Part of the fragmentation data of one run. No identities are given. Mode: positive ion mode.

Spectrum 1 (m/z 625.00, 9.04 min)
80.9739;18 84.9602;9 98.9847;100 201.0466;8 279.0933;8 289.1552;98
290.1583;12 296.2955;18 301.0765;4 319.2256;7

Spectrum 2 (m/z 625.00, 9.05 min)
80.9740;19 84.9599;13 98.9846;100 201.0470;12 279.0934;11 289.1548;90
290.1588;11 296.2953;25 301.0757;6 319.2255;10

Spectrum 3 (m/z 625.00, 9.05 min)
80.9741;17 84.9599;20 98.9844;100 201.0472;15 279.0941;19 289.1549;88
290.1584;11 296.2952;34 301.0764;9 319.2254;16

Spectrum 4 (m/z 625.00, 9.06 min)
80.9739;19 84.9603;34 98.9845;100 100.0762;11 201.0473;26 279.0941;28
289.1551;85 296.2957;39 319.2260;29 321.2406;11

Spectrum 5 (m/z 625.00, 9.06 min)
84.9604;51 98.9842;100 100.0764;17 201.0468;36 279.0939;40 289.1555;81
296.2959;38 301.0757;17 319.2256;44 533.2072;18

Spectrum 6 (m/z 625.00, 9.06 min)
84.9602;69 98.9844;100 100.0763;23 201.0469;56 279.0944;58 289.1548;77
296.2961;32 301.0760;25 319.2256;62 533.2066;29

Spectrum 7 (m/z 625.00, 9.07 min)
84.9601;81 98.9845;100 100.0764;25 201.0475;63 279.0942;73 289.1551;79
301.0765;29 319.2250;72 321.2406;25 533.2085;38

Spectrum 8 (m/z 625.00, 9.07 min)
84.9600;98 98.9842;100 100.0759;35 201.0474;96 279.0940;99 289.1546;77
301.0770;44 319.2252;92 321.2403;35 533.2066;48

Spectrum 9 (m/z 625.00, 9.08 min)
84.9603;100 98.9613;29 98.9850;88 100.0756;31 201.0469;81 279.0942;82
289.1538;67 301.0768;31 319.2257;79 321.2401;33

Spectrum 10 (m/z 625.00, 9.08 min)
84.9600;100 98.9622;33 98.9847;73 100.0765;34 201.0470;77 279.0944;93
289.1556;54 301.0770;36 319.2264;76 321.2411;30

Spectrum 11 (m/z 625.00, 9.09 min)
84.9599;100 98.9621;39 98.9847;75 100.0763;39 201.0476;78 279.0952;91
289.1552;61 301.0776;39 319.2253;81 321.2417;34

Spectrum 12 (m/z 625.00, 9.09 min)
84.9599;100 98.9619;32 98.9844;64 100.0757;34 201.0471;81 279.0940;80
289.1554;52 301.0768;34 319.2248;59 321.2409;32

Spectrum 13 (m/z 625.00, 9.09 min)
84.9601;100 98.9846;61 100.0763;44 201.0471;86 279.0942;94 289.1549;51
301.0762;36 309.2805;36 319.2253;79 321.2400;32

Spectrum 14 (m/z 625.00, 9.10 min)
84.9603;100 98.9623;36 98.9847;58 100.0765;35 201.0471;84 279.0932;80
289.1541;43 301.0761;32 309.2794;45 319.2254;68

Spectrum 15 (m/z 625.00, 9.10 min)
84.9598;99 98.9616;37 98.9843;62 100.0762;41 201.0472;96 279.0950;100
289.1552;42 301.0778;44 309.2802;51 319.2262;86

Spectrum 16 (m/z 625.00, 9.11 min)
84.9602;100 98.9619;32 98.9847;56 100.0764;34 201.0464;75 279.0936;92
289.1540;38 301.0754;32 309.2797;38 319.2253;72

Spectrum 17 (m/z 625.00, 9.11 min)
84.9601;100 98.9620;29 98.9849;48 100.0764;39 201.0468;70 279.0940;83
289.1545;35 301.0749;35 319.2260;67 321.2411;33

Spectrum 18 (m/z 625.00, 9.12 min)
84.9598;100 98.9617;31 98.9846;53 100.0763;42 201.0469;85 279.0940;92
289.1544;41 301.0767;36 319.2260;78 321.2398;36

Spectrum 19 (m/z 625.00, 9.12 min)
84.9603;100 98.9610;25 98.9841;46 100.0764;38 201.0471;69 279.0937;85
289.1538;31 301.0770;31 319.2255;75 321.2398;34

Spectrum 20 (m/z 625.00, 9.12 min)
84.9601;100 98.9625;31 98.9843;45 100.0763;42 201.0473;78 279.0945;84
289.1549;33 301.0757;33 319.2257;77 321.2406;35

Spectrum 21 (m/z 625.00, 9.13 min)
84.9599;97 98.9627;38 98.9850;50 100.0768;40 201.0471;85 279.0947;100
289.1560;39 301.0764;34 319.2252;85 321.2414;42

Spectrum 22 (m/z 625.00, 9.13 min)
84.9603;100 98.9617;34 98.9847;41 100.0762;35 201.0471;73 279.0945;69
289.1555;32 301.0772;30 319.2254;78 321.2413;36

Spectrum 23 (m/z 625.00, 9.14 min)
84.9601;100 98.9622;32 98.9849;37 100.0764;35 201.0466;86 279.0937;96
289.1540;26 301.0752;33 319.2251;75 321.2392;36

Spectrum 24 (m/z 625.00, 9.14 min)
84.9600;100 98.9618;34 98.9846;40 100.0763;43 201.0475;80 279.0944;90
289.1541;28 301.0770;35 319.2250;85 321.2410;41

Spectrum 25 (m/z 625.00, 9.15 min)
84.9601;100 98.9617;35 98.9850;35 100.0770;39 201.0469;94 279.0942;89
289.1544;27 301.0760;35 319.2260;82 321.2415;35

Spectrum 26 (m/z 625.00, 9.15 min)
84.9600;100 98.9612;26 98.9844;39 100.0765;38 201.0472;83 279.0942;77
289.1555;29 301.0761;35 319.2254;89 321.2402;41

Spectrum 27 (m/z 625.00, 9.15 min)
84.9602;93 98.9624;35 98.9850;37 100.0765;37 201.0469;92 279.0946;100
289.1551;26 301.0764;39 319.2251;68 321.2400;38

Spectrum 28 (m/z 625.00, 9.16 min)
84.9603;97 98.9619;28 98.9844;35 100.0772;41 201.0471;92 279.0947;100
289.1546;27 301.0755;40 319.2255;75 321.2407;44

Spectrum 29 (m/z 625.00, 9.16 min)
84.9605;100 98.9621;31 98.9850;29 100.0763;35 201.0472;77 279.0950;77
289.1557;27 301.0766;34 319.2254;77 321.2405;45

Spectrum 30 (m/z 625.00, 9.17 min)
84.9601;100 98.9621;33 98.9849;33 100.0766;32 124.0877;21 201.0463;75
279.0944;80 301.0756;30 319.2254;79 321.2409;45

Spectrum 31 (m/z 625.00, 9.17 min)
84.9599;100 98.9619;37 98.9852;29 100.0762;35 201.0468;87 279.0941;87
289.1574;21 301.0770;35 319.2255;83 321.2405;49

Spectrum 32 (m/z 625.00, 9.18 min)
84.9604;100 98.9615;28 98.9853;32 100.0765;39 201.0471;70 279.0940;85
289.1535;24 301.0750;31 319.2246;80 321.2402;49

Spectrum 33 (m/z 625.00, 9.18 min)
84.9598;100 98.9621;32 98.9846;31 100.0760;36 124.0872;23 201.0470;87
279.0941;89 301.0766;31 319.2246;87 321.2404;47

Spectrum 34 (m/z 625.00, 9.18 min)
84.9601;100 98.9619;33 98.9842;24 100.0760;43 201.0472;80 279.0941;87
289.1537;26 301.0783;30 319.2264;91 321.2413;49

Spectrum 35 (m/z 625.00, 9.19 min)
84.9599;100 98.9623;35 98.9845;33 100.0763;37 201.0468;92 279.0942;98
301.0761;39 309.2788;33 319.2256;96 321.2406;49

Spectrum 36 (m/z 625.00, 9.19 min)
84.9599;100 98.9620;37 98.9853;36 100.0760;42 201.0474;95 279.0943;100
301.0768;37 319.2243;95 321.2398;56 459.3552;41

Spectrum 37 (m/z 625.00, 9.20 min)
84.9599;100 98.9615;39 100.0766;40 201.0471;84 279.0943;91 301.0758;30
309.2801;41 319.2249;92 321.2405;52 459.3558;39

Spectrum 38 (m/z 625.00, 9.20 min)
84.9601;100 98.9617;37 100.0766;34 201.0470;79 279.0944;83 301.0763;29
309.2794;45 319.2253;77 321.2399;43 459.3560;39

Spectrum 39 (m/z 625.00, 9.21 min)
84.9599;100 98.9631;37 100.0761;38 201.0467;81 279.0944;83 301.0747;25
309.2791;43 319.2251;83 321.2407;49 459.3550;25

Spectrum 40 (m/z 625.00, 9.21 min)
84.9600;100 98.9623;33 98.9858;29 100.0762;35 201.0468;91 279.0949;90
301.0777;40 309.2784;37 319.2249;81 321.2400;51

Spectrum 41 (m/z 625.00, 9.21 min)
84.9603;100 98.9629;35 100.0759;37 124.0872;21 201.0471;80 279.0944;72
301.0764;34 309.2797;24 319.2255;84 321.2407;39

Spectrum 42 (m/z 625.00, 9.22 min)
84.9598;94 98.9621;35 98.9844;29 100.0761;47 124.0878;28 201.0476;91
279.0940;100 301.0759;43 319.2248;90 321.2401;49

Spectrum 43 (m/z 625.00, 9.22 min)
84.9602;100 98.9613;36 98.9845;30 100.0762;39 124.0868;23 201.0464;83
279.0950;97 301.0756;32 319.2251;91 321.2398;45

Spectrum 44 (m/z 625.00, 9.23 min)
84.9600;97 98.9617;34 98.9847;26 100.0763;42 124.0880;23 201.0470;94
279.0938;97 301.0759;36 319.2261;100 321.2410;41

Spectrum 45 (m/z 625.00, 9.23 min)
84.9601;92 98.9618;34 98.9854;21 100.0763;33 124.0875;18 201.0469;89
279.0946;100 301.0766;36 319.2259;91 321.2405;32

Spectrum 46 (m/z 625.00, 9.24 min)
84.9598;100 98.9615;32 98.9843;19 100.0759;36 124.0866;22 201.0473;73
279.0939;82 301.0750;34 319.2252;95 321.2401;35

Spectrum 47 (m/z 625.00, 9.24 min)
84.9602;100 98.9625;39 98.9857;31 100.0758;43 124.0882;22 201.0470;86
279.0938;88 301.0754;36 319.2255;99 321.2399;38

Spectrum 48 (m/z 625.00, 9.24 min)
84.9603;100 98.9612;38 100.0765;41 124.0889;28 201.0473;79 279.0943;79
297.2802;44 301.0769;29 319.2251;92 321.2389;32

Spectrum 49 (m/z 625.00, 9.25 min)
84.9603;96 98.9615;32 98.9853;23 100.0760;37 201.0473;93 279.0943;98
297.2795;51 301.0757;37 319.2260;100 321.2404;34

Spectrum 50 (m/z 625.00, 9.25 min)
84.9602;100 98.9620;37 100.0761;37 124.0878;21 201.0474;80 279.0944;75
297.2791;46 301.0758;31 319.2245;86 321.2410;38

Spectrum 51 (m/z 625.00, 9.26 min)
84.9598;100 98.9614;35 98.9833;21 100.0768;41 201.0467;76 279.0944;99
297.2807;36 301.0762;35 319.2260;91 321.2412;30

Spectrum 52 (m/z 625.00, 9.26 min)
84.9601;100 98.9619;34 98.9851;22 100.0766;36 124.0869;21 201.0474;91
279.0948;89 301.0763;33 319.2244;77 321.2411;37

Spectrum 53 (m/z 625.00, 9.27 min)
84.9602;100 98.9621;27 98.9839;21 100.0760;38 124.0871;20 201.0466;84
279.0945;93 301.0762;35 319.2251;77 321.2399;29

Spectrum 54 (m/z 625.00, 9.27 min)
84.9598;100 98.9624;35 98.9848;25 100.0762;39 124.0871;23 201.0468;89
279.0942;85 301.0760;35 319.2254;82 321.2400;31

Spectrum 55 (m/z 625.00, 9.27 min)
84.9601;100 98.9621;36 100.0759;37 124.0874;21 201.0463;69 229.1410;18
279.0941;75 301.0764;34 319.2250;77 321.2397;29

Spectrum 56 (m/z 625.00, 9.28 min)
84.9602;95 98.9619;37 98.9852;28 100.0760;39 124.0872;24 201.0469;84
279.0943;100 301.0768;34 319.2247;72 321.2404;33

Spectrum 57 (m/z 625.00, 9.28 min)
84.9605;100 98.9624;40 98.9848;19 100.0761;34 124.0878;22 201.0468;76
279.0950;83 301.0774;32 319.2260;75 321.2401;30

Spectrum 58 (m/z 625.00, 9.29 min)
84.9601;100 98.9620;38 100.0767;41 201.0471;79 279.0948;93 301.0752;31
319.2253;88 321.2411;32 357.1492;27 358.3689;28

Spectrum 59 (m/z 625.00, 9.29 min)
84.9603;100 98.9606;29 100.0759;42 201.0467;89 279.0945;92 301.0761;36
319.2256;90 321.2412;29 357.1472;30 358.3684;66

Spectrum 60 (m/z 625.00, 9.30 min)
84.9600;100 98.9620;36 100.0764;36 201.0465;80 279.0947;92 301.0754;30
319.2253;77 321.2409;32 357.1471;29 358.3687;93

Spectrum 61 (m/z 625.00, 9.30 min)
84.9600;80 98.9619;26 100.0766;31 201.0463;55 279.0939;62 301.0765;22
319.2259;65 321.2411;24 357.1483;29 358.3686;100

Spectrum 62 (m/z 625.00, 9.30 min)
84.9599;71 98.9624;31 100.0759;27 201.0467;64 279.0936;69 301.0762;27
319.2257;62 321.2397;23 357.1476;28 358.3679;100

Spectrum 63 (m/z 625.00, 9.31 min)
84.9602;81 98.9617;28 100.0759;34 201.0473;68 279.0943;75 301.0765;27
319.2256;74 321.2406;25 357.1472;39 358.3687;100

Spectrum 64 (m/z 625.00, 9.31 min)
84.9596;92 98.9616;37 100.0763;44 201.0471;80 235.1703;53 279.0941;82
319.2246;94 322.3100;50 357.1482;54 358.3685;100

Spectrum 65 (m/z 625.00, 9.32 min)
84.9601;98 98.9626;43 201.0471;88 235.1700;96 262.1455;71 279.0947;100
319.2248;90 322.3111;70 357.1494;54 358.3690;68

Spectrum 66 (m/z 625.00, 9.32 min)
84.9600;62 98.9621;29 100.0764;30 201.0468;50 235.1698;100 262.1443;67
277.1798;33 279.0941;57 319.2242;61 322.3110;45

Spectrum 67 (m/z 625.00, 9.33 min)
84.9600;51 179.1066;27 201.0474;44 235.1698;100 262.1447;78 277.1805;31
279.0942;46 319.2251;42 322.3104;33 357.1477;21

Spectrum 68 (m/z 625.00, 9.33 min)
84.9600;36 179.1076;28 201.0466;37 235.1697;100 236.1736;18 262.1447;75
277.1798;29 279.0941;39 319.2255;36 322.3116;22

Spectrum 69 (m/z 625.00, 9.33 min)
84.9599;32 100.0763;15 179.1067;26 201.0476;34 235.1701;100 262.1443;72
277.1805;30 279.0937;36 319.2245;34 324.3272;26

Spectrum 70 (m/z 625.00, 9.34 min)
84.9599;36 100.0767;18 179.1071;26 201.0464;34 235.1700;100 262.1441;80
277.1800;32 279.0938;36 319.2254;42 324.3277;42

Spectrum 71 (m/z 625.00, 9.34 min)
84.9602;47 179.1075;29 201.0472;44 235.1698;100 262.1450;86 277.1802;32
279.0938;45 319.2251;55 324.3271;59 326.3787;31

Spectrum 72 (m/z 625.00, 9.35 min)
84.9601;52 179.1067;28 201.0464;52 235.1697;100 262.1442;73 277.1804;29
279.0945;60 319.2252;67 324.3270;99 326.3792;55

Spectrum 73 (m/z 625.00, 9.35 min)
84.9595;43 201.0466;40 235.1703;45 262.1440;28 279.0940;45 319.2253;47
324.3265;100 325.3302;21 326.3788;45 369.3853;24

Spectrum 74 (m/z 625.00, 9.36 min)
84.9599;31 201.0469;29 235.1693;17 262.1443;14 279.0945;32 319.2248;33
324.3265;100 325.3295;19 326.3788;30 369.3844;32

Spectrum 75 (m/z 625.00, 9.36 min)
84.9599;23 98.9622;10 201.0468;20 279.0941;21 319.2249;24 324.3263;100
325.3302;19 326.3792;15 357.1487;10 369.3845;38

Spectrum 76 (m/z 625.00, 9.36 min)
84.9599;19 100.0758;8 201.0465;16 279.0944;19 319.2246;18 324.3265;100
325.3301;21 326.3794;9 369.3846;41 370.3876;9

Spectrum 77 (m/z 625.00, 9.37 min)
84.9603;17 100.0761;7 201.0460;15 279.0939;16 301.0768;6 319.2244;18
324.3264;100 325.3296;21 369.3845;43 370.3869;10

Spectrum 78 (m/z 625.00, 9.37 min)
84.9602;17 100.0759;7 201.0468;16 279.0944;17 319.2251;17 324.3268;100
325.3307;20 357.1469;8 369.3853;42 370.3884;10

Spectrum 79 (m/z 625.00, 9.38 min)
84.9601;20 98.9627;8 201.0464;19 279.0938;21 319.2244;19 324.3265;100
325.3305;21 357.1472;9 369.3837;47 370.3875;10

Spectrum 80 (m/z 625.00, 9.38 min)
84.9600;26 98.9625;10 201.0473;24 279.0944;24 319.2249;22 324.3270;100
325.3301;21 357.1486;11 369.3850;47 370.3873;10

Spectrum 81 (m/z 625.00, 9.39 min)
84.9598;30 98.9616;12 100.0766;13 201.0472;27 279.0946;28 319.2253;28
324.3270;100 325.3299;19 357.1479;12 369.3845;45

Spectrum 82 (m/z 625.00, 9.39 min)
84.9603;40 98.9621;17 100.0758;17 201.0469;41 279.0944;44 319.2245;32
324.3269;100 325.3301;20 357.1489;18 369.3841;42

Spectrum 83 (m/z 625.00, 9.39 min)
84.9598;52 100.0764;26 201.0465;48 279.0940;50 301.0760;21 319.2245;45
321.2402;21 324.3264;100 357.1483;20 369.3842;48

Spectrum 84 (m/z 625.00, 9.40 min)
84.9600;69 98.9619;30 100.0759;31 201.0467;55 279.0941;66 301.0753;27
319.2247;54 321.2399;27 324.3270;100 369.3847;45

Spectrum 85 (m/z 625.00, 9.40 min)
84.9599;83 98.9622;39 100.0768;44 201.0469;79 279.0938;91 319.2253;65
321.2401;39 324.3265;100 369.3849;45 394.3292;54

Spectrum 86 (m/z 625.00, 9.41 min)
84.9599;100 98.9617;37 100.0762;40 201.0470;90 279.0940;97 301.0763;35
319.2256;76 321.2403;42 324.3268;89 394.3296;85

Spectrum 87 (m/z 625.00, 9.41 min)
84.9599;78 98.9623;34 100.0762;34 201.0462;68 279.0944;76 301.0761;35
319.2249;60 321.2404;36 324.3263;60 394.3296;100

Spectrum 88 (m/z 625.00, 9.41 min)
84.9601;67 98.9616;26 100.0759;29 201.0472;62 279.0945;71 301.0765;29
319.2245;45 321.2406;31 324.3267;39 394.3298;100

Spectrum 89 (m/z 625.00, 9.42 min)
84.9599;78 98.9620;30 100.0765;36 201.0466;75 279.0938;79 301.0761;34
319.2245;53 321.2411;40 324.3270;46 394.3295;100

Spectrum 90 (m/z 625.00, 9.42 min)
84.9600;96 98.9616;36 100.0762;39 201.0471;82 279.0938;86 301.0762;36
319.2246;64 321.2404;47 324.3260;34 394.3293;100

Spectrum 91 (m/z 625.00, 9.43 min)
84.9600;96 98.9619;40 100.0762;46 201.0472;100 279.0937;94 301.0759;39
319.2245;69 321.2415;56 324.3269;35 394.3297;77

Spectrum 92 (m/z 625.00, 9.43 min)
84.9598;100 98.9612;43 100.0765;51 201.0467;91 279.0939;100 301.0760;41
319.2245;72 321.2398;52 324.3270;27 394.3289;47

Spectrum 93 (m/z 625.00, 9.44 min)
84.9598;100 98.9618;40 100.0763;40 201.0466;91 279.0940;96 301.0758;32
319.2250;68 321.2402;53 324.3266;26 401.2878;26

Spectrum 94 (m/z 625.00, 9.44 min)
84.9601;100 98.9624;42 100.0762;41 124.0874;26 201.0468;87 279.0942;98
301.0760;36 319.2244;66 321.2391;56 401.2864;30

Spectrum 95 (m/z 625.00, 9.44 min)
84.9602;100 98.9619;45 100.0767;43 124.0878;28 201.0469;88 279.0942;88
301.0768;37 319.2245;63 321.2404;48 401.2863;33

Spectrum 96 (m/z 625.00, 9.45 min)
84.9600;100 98.9623;40 100.0761;46 201.0473;89 279.0935;95 301.0737;32
319.2239;68 321.2396;51 365.1356;34 401.2877;46

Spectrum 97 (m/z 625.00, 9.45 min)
84.9601;100 98.9621;48 100.0762;46 201.0475;89 279.0942;92 301.0762;31
319.2249;68 321.2405;44 365.1359;37 401.2882;40

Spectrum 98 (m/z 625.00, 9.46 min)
84.9601;99 98.9619;47 100.0756;44 201.0468;92 279.0935;100 301.0755;40
319.2240;67 321.2416;53 365.1363;33 401.2883;34

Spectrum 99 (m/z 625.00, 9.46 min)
84.9599;91 98.9623;43 100.0765;45 201.0472;86 279.0943;100 301.0764;47
319.2249;66 321.2415;46 365.1378;34 401.2885;23

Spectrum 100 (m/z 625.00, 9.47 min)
84.9599;93 98.9619;45 100.0765;48 124.0878;27 201.0476;93 279.0936;100
301.0757;42 319.2251;61 321.2416;40 365.1367;25

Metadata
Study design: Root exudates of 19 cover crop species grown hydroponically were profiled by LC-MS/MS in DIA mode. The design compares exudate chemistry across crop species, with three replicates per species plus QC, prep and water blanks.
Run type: blank
Method: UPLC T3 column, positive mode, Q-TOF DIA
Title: CoverCrop RootExudates LCMS/MS DIA
